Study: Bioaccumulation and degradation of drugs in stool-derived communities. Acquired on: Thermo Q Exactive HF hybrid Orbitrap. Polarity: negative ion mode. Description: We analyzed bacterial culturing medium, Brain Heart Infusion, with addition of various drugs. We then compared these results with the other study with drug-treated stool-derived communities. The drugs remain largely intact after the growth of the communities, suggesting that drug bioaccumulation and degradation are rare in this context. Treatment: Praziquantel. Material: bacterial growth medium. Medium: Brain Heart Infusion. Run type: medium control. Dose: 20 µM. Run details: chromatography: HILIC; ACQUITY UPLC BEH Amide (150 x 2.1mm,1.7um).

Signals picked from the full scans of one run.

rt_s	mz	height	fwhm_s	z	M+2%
96	147.026	2.4e5	5	-	-
96	457.231	2.0e5	10	-	-
97	247.063	1.3e6	3	-	-
97	160.061	1.1e6	6	-	-
97	239.077	8.5e5	3	-	-
97	101.024	7.8e5	5	-	-
97	236.056	6.4e5	13	1	-
97	218.960	6.2e5	5	-	-
97	222.063	4.2e5	5	-	-
97	127.000	3.7e5	7	-	-
97	261.079	3.3e5	4	-	-
97	478.186	3.1e5	3	-	-
97	389.168	3.0e5	5	-	-
97	383.144	2.7e5	3	-	-
97	347.146	2.2e5	4	-	-
97	174.022	2.0e5	7	-	-
97	292.996	1.8e5	2	-	-
97	183.077	1.8e5	4	-	-
97	460.231	1.7e5	11	-	-
97	330.052	1.4e5	2	-	-
97	238.072	1.3e5	3	-	-
97	205.029	1.3e5	16	-	-
97	277.096	9.5e5	8	1	33
97	177.022	8.4e5	8	-	-
97	188.056	7.3e5	12	-	-
97	393.134	7.0e5	4	1	-
97	129.019	6.4e5	9	-	-
97	362.149	4.8e5	8	-	-
97	197.042	4.0e5	5	-	-
97	446.215	2.9e5	4	-	-
97	187.022	2.6e5	6	-	-
97	314.136	2.2e5	8	-	-
97	159.007	2.2e5	13	-	-
97	165.019	2.0e5	16	-	-
97	653.353	1.7e5	3	-	-
97	410.134	1.7e5	5	-	-
97	403.172	1.6e5	8	-	-
97	239.015	1.6e5	5	-	-
97	312.053	1.3e5	3	-	-
98	68.995	1.2e6	21	-	-
98	254.089	1.0e6	4	-	-
98	181.017	2.7e5	10	-	-
98	189.040	2.1e5	5	-	-
98	281.026	1.6e5	5	-	-
98	204.993	1.4e5	4	-	-
98	61.987	9.3e5	8	-	-
98	94.994	6.7e5	25	-	-
98	268.105	6.0e5	5	-	-
98	180.052	5.9e5	4	-	-
98	285.055	5.2e5	5	1	-
98	376.173	4.6e5	3	-	-
98	140.035	4.5e5	6	-	-
98	440.166	3.6e5	11	-	-
98	170.023	3.1e5	5	-	-
98	253.093	2.9e5	6	-	-
98	107.035	2.6e5	5	-	-
98	331.022	2.4e5	10	-	-
98	359.136	2.0e5	5	-	-
98	345.131	1.6e5	3	-	-
98	321.018	1.6e5	6	-	-
98	139.006	1.5e5	5	-	-
98	536.309	1.4e5	4	-	-
98	371.146	1.4e5	3	-	-
98	235.003	1.4e5	8	-	-
98	333.018	1.4e5	25	-	-
98	381.019	1.3e5	4	-	-
98	60.279	7.4e5	5	-	-
98	469.231	7.2e5	4	1	-
98	60.280	7.1e5	5	-	-
98	242.117	7.1e5	4	-	-
98	325.081	6.0e5	6	-	-
98	372.160	3.9e5	4	-	-
98	505.229	3.9e5	6	-	-
98	220.098	3.8e5	6	-	-
98	309.107	3.6e5	5	-	-
98	341.045	3.3e5	5	-	-
98	313.131	2.4e5	6	-	-
98	616.299	2.1e5	2	-	-
98	120.811	2.0e5	5	-	-
98	242.175	1.9e5	4	-	-
98	402.188	1.9e5	4	-	-
98	327.078	1.9e5	4	-	-
98	437.241	1.6e5	12	-	-
98	450.188	1.6e5	3	-	-
99	197.129	1.5e6	5	1	-
99	167.056	3.6e5	5	-	-
99	374.172	3.4e5	6	-	-
99	527.182	3.0e5	3	-	-
99	614.287	2.4e5	3	-	-
99	395.076	2.3e5	3	-	-
99	483.046	2.0e5	4	-	-
99	133.611	2.0e5	3	-	-
99	134.484	1.8e5	3	-	-
99	120.814	1.5e5	5	-	-
99	240.071	1.5e5	3	-	-
99	583.172	1.4e5	3	-	-
99	60.531	1.4e5	3	-	-
99	387.050	3.4e5	4	-	-
99	237.007	2.8e5	4	-	-
99	288.109	2.4e5	7	-	-
99	358.162	1.8e5	4	-	-
99	339.096	1.4e5	7	-	-
100	529.125	2.4e5	3	-	-
100	460.122	1.8e5	3	-	-
100	299.034	3.1e5	5	-	-
100	494.122	2.3e5	4	-	-
100	285.019	1.6e5	2	-	-
101	495.118	8.4e5	3	1	-
101	208.061	4.4e5	8	-	-
101	518.226	4.0e5	4	-	-
101	344.074	2.9e5	5	-	-
101	273.109	2.7e5	11	-	-
101	542.226	2.4e5	3	-	-
101	224.005	1.9e5	7	-	-
101	121.299	1.6e5	4	-	-
101	400.136	1.3e5	6	-	-
101	290.035	1.3e5	4	-	-
101	333.094	7.7e5	4	-	-
101	452.131	4.4e5	4	-	-
101	471.173	3.5e5	3	-	-
101	570.242	3.3e5	4	-	-
101	152.035	3.2e5	4	-	-
101	121.297	1.8e5	4	-	-
101	391.136	1.8e5	4	-	-
101	91.004	1.6e5	3	-	-
101	487.114	1.3e5	2	-	-
101	89.265	1.3e5	3	-	-
101	327.024	1.0e6	5	1	36
101	342.987	1.0e6	4	1	-
101	110.024	8.2e5	4	-	-
101	60.766	7.4e5	4	-	-
101	61.987	6.4e5	2	-	-
101	60.765	6.3e5	4	-	-
101	244.059	5.4e5	4	-	-
101	72.268	5.0e5	4	-	-
101	72.266	4.9e5	4	-	-
101	405.115	4.6e5	5	-	-
101	404.131	3.3e5	4	-	-
101	388.993	3.0e5	4	-	-
101	389.062	2.6e5	3	-	-
101	487.132	2.5e5	3	-	-
101	421.092	2.3e5	5	-	-
101	416.132	2.2e5	3	-	-
101	192.023	1.9e5	10	-	-
101	141.018	1.8e5	5	-	-
101	468.076	1.7e5	3	-	-
101	264.063	1.5e5	3	-	-
101	496.158	1.5e5	3	-	-
101	66.143	1.3e5	2	-	-
102	347.073	9.2e5	4	1	-
102	339.065	6.2e5	3	-	-
102	200.056	5.5e5	5	-	-
102	459.174	3.7e5	2	-	-
102	373.089	3.5e5	4	-	-
102	311.050	3.5e5	4	-	-
102	379.082	3.5e5	3	-	-
102	413.183	2.7e5	5	-	-
102	381.061	2.6e5	5	-	-
102	341.040	2.6e5	3	-	-
102	361.089	2.5e5	4	-	-
102	421.068	1.4e5	3	-	-
102	379.101	1.1e6	3	-	-
102	448.158	8.4e5	3	1	-
102	518.145	5.3e5	3	-	-
102	451.067	3.7e5	4	-	-
102	385.089	3.2e5	3	-	-
102	234.956	2.5e5	4	-	-
102	503.200	2.4e5	4	-	-
102	371.071	2.2e5	3	-	-
102	146.045	2.2e5	9	-	-
102	534.294	2.2e5	7	-	-
102	244.130	2.2e5	7	-	-
102	472.103	1.8e5	4	-	-
102	453.134	1.7e5	3	-	-
102	181.036	1.7e5	3	-	-
102	504.184	1.7e5	3	-	-
102	302.561	1.4e5	5	-	-
102	89.263	1.3e5	3	-	-
103	204.087	1.6e6	7	1	-
103	544.169	1.5e6	3	1	-
103	136.028	5.8e5	3	-	-
103	92.024	4.2e5	5	-	-
103	360.998	2.4e5	3	-	-
103	572.258	1.6e5	3	-	-
103	322.105	7.4e5	5	-	-
103	262.039	5.9e5	5	-	-
103	243.135	4.9e5	3	-	-
103	386.132	4.0e5	5	-	-
103	245.114	3.5e5	5	-	-
103	489.184	3.0e5	3	-	-
103	493.125	2.8e5	3	-	-
103	310.552	1.9e5	5	-	-
103	507.141	1.6e5	4	-	-
103	349.013	1.5e5	10	-	-
103	270.146	1.4e5	4	-	-
104	111.019	1.1e6	3	-	-
104	112.050	7.2e5	2	-	-
104	263.071	6.3e5	5	-	-
104	260.114	6.1e5	5	1	-
104	354.106	5.8e5	6	-	-
